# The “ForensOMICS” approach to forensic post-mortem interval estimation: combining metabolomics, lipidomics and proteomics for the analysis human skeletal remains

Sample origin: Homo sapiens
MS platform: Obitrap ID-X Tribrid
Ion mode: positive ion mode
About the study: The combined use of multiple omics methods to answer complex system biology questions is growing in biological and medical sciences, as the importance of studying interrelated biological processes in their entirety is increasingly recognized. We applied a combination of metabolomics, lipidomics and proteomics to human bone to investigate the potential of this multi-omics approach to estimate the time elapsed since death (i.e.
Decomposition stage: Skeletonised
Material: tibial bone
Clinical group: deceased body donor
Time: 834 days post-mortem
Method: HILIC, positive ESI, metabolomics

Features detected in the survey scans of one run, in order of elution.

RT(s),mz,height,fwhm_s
156,211.107,3.1e5,5
156,173.460,2.9e5,3
156,239.138,2.8e5,3
156,236.127,2.7e5,3
156,300.154,2.5e5,7
156,197.091,2.5e5,3
156,452.250,2.4e5,2
156,355.197,2.4e5,3
156,312.191,2.4e5,3
156,330.201,2.3e5,4
156,238.107,2.3e5,3
156,359.192,2.0e5,2
156,282.144,1.9e5,4
156,312.154,1.9e5,3
156,270.144,1.9e5,6
156,198.112,1.8e5,2
156,271.128,1.8e5,4
156,268.128,1.7e5,4
156,324.154,1.7e5,3
156,226.107,1.6e5,2
156,383.192,1.6e5,2
156,257.149,1.6e5,3
156,241.117,1.6e5,5
156,500.307,1.5e5,2
156,269.149,1.4e5,3
156,399.223,1.4e5,3
156,340.186,1.3e5,3
156,356.217,1.3e5,4
156,112.075,1.3e5,4
156,248.185,1.3e5,3
156,426.234,1.3e5,3
156,367.197,1.3e5,2
156,121.966,1.2e5,3
156,344.181,1.2e5,6
156,441.233,1.2e5,2
156,242.113,1.2e5,3
156,116.070,1.2e5,5
156,123.044,1.2e5,2
156,369.213,1.2e5,3
156,329.218,1.2e5,3
156,407.189,1.2e5,3
156,342.227,1.2e5,3
156,329.181,1.2e5,5
156,390.284,1.2e5,2
156,430.264,1.1e5,7
156,364.148,1.1e5,3
156,334.237,1.1e5,4
156,397.207,1.1e5,2
156,474.290,1.1e5,7
156,429.270,1.1e5,2
156,266.147,1.1e5,3
156,245.149,1.1e5,3
156,518.315,1.1e5,6
156,224.102,1.0e5,3
156,351.165,1.0e5,3
156,186.112,1.0e5,5
156,383.228,1.0e5,6
156,167.117,1.0e5,3
156,212.139,1.0e5,3
156,353.181,9.9e4,3
156,255.097,9.7e4,3
156,244.165,9.7e4,4
156,354.202,9.6e4,2
156,341.217,9.4e4,6
156,114.055,9.1e4,5
156,132.101,8.7e4,3
156,358.207,8.4e4,5
156,474.233,8.4e4,2
156,379.197,8.1e4,3
156,173.092,8.1e4,3
156,156.101,7.8e4,10
156,154.086,7.5e4,5
156,245.112,7.2e4,4
156,656.529,7.0e4,23
156,310.175,7.0e4,3
156,373.208,6.8e4,3
156,352.185,6.8e4,3
156,355.233,6.5e4,2
156,189.123,6.3e4,2
156,180.101,6.2e4,4
156,441.270,6.2e4,3
156,120.080,6.0e4,3
156,308.221,5.7e4,6
156,199.071,5.7e4,2
156,129.065,5.4e4,6
157,252.122,3.4e5,4
157,227.102,3.1e5,4
157,341.181,2.6e5,4
157,244.153,2.6e5,3
157,211.143,2.5e5,4
157,335.170,2.0e5,3
157,256.128,1.9e5,6
157,315.202,1.8e5,4
157,199.107,1.7e5,3
157,229.118,1.5e5,2
157,219.174,1.5e5,3
157,230.149,1.3e5,4
157,125.070,1.2e5,6
157,128.070,1.2e5,4
157,244.128,1.2e5,3
